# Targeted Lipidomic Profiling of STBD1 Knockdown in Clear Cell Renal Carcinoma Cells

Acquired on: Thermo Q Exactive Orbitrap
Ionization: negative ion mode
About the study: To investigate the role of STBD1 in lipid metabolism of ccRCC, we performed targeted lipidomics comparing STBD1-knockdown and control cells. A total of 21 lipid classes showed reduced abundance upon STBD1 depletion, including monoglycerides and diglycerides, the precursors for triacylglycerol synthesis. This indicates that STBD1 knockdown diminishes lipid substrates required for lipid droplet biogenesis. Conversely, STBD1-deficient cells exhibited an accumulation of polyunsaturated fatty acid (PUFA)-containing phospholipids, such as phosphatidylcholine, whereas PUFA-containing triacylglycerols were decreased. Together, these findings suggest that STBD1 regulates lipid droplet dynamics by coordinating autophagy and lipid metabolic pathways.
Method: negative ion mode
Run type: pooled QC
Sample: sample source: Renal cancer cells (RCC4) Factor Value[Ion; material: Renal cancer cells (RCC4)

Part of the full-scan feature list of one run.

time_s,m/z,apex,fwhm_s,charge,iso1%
2,370.8391,1.3e5,9,-,-
2,267.7479,2.7e4,7,-,-
2,464.8021,2.6e4,11,-,-
2,323.8495,3.9e4,11,-,-
2,606.7340,2.5e4,7,-,-
2,807.6211,2.5e4,12,-,-
2,699.6526,2.0e4,4,-,-
3,314.8176,5.8e4,9,-,-
3,601.7181,3.4e4,7,-,-
3,368.8432,2.9e4,11,-,-
3,269.8325,2.8e4,9,-,-
3,224.9208,2.5e4,7,-,-
3,224.9140,2.5e4,12,-,-
4,223.9017,4.8e4,5,-,-
4,244.8846,3.9e4,6,-,-
4,213.8727,2.6e4,5,-,-
4,359.8698,2.1e4,10,-,-
6,278.8533,3.8e4,7,-,-
6,341.2334,3.3e4,39,-,-
6,372.8393,2.2e4,9,-,-
6,213.0764,2.1e4,10,-,-
6,204.9230,2.1e4,13,-,-
6,226.8467,1.8e4,6,-,-
7,241.8988,1.4e5,10,-,-
7,369.8425,5.5e4,11,-,-
7,275.9061,5.4e4,15,-,-
7,228.9443,3.2e4,10,-,-
7,638.7026,3.0e4,8,-,-
7,241.8391,2.8e4,11,-,-
7,406.8468,2.3e4,16,-,-
7,337.8769,1.8e4,11,-,-
9,216.8766,1.0e5,12,-,-
9,222.9132,3.0e4,9,-,-
9,243.8991,2.1e4,11,-,-
10,474.8345,4.5e4,18,-,-
10,233.8080,3.4e4,10,-,-
10,306.7728,2.1e4,13,-,-
10,557.8121,2.0e4,5,-,-
10,215.8799,2.0e4,11,-,-
10,393.8938,2.0e4,10,-,-
10,505.8013,1.7e4,8,-,-
12,456.8616,3.1e4,11,-,-
12,411.8811,2.9e4,14,-,-
12,204.7911,2.4e4,15,-,-
12,214.8200,1.9e4,6,-,-
12,542.8220,1.7e4,10,-,-
14,206.7889,3.9e4,10,-,-
14,462.8788,1.9e4,8,-,-
14,524.8483,1.5e4,10,-,-
14,208.9729,1.5e4,8,-,-
15,248.9855,2.4e4,11,-,-
15,384.8620,1.9e4,10,-,-
15,242.9435,1.4e4,13,-,-
17,219.8451,9.8e4,8,-,-
17,209.8335,9.5e4,6,-,-
17,221.8421,5.4e4,10,-,-
17,251.7869,4.3e4,8,-,-
17,219.8914,4.2e4,8,-,-
17,213.8729,3.6e4,5,-,-
17,259.8180,3.1e4,6,-,-
17,265.8509,3.0e4,6,-,-
17,248.9625,2.4e4,8,-,-
17,233.9143,2.2e4,5,-,-
17,267.8480,2.2e4,10,-,-
17,255.8220,1.7e4,11,-,-
17,257.8193,1.6e4,10,-,-
19,221.8885,4.0e4,10,-,-
19,396.8915,2.0e4,30,-,-
20,329.8463,1.5e5,14,-,-
20,243.9530,1.1e5,26,-,-
20,353.9269,9.8e4,13,-,-
20,331.8431,8.3e4,24,-,-
20,345.8951,7.2e4,24,-,-
20,235.8271,6.6e4,11,-,-
20,339.8748,6.0e4,13,-,-
20,241.7932,5.9e4,17,-,-
20,285.8562,3.8e4,14,-,-
20,355.9238,3.2e4,14,-,-
20,251.8221,2.5e4,18,-,-
20,206.8242,2.4e4,6,-,-
20,229.7924,2.4e4,13,-,-
20,229.9007,1.7e4,8,-,-
22,227.7952,1.6e5,21,-,-
22,343.8982,9.7e4,22,-,-
22,363.9558,5.6e4,13,-,-
22,243.7904,4.0e4,21,-,-
22,287.8532,4.0e4,8,-,-
22,223.8032,2.7e4,8,-,-
22,349.9036,2.7e4,24,-,-
22,237.8242,2.3e4,14,-,-
22,256.7769,1.7e4,10,-,-
22,207.8319,1.7e4,10,-,-
23,218.8247,6.5e4,19,-,-
23,213.8513,4.9e4,21,-,-
23,201.0765,2.7e4,48,-,-
23,241.1808,2.4e4,29,-,-
23,237.8172,2.1e4,8,-,-
25,287.9036,1.7e5,22,1,27
25,293.8699,7.4e4,22,-,-
25,274.8958,6.2e4,24,-,-
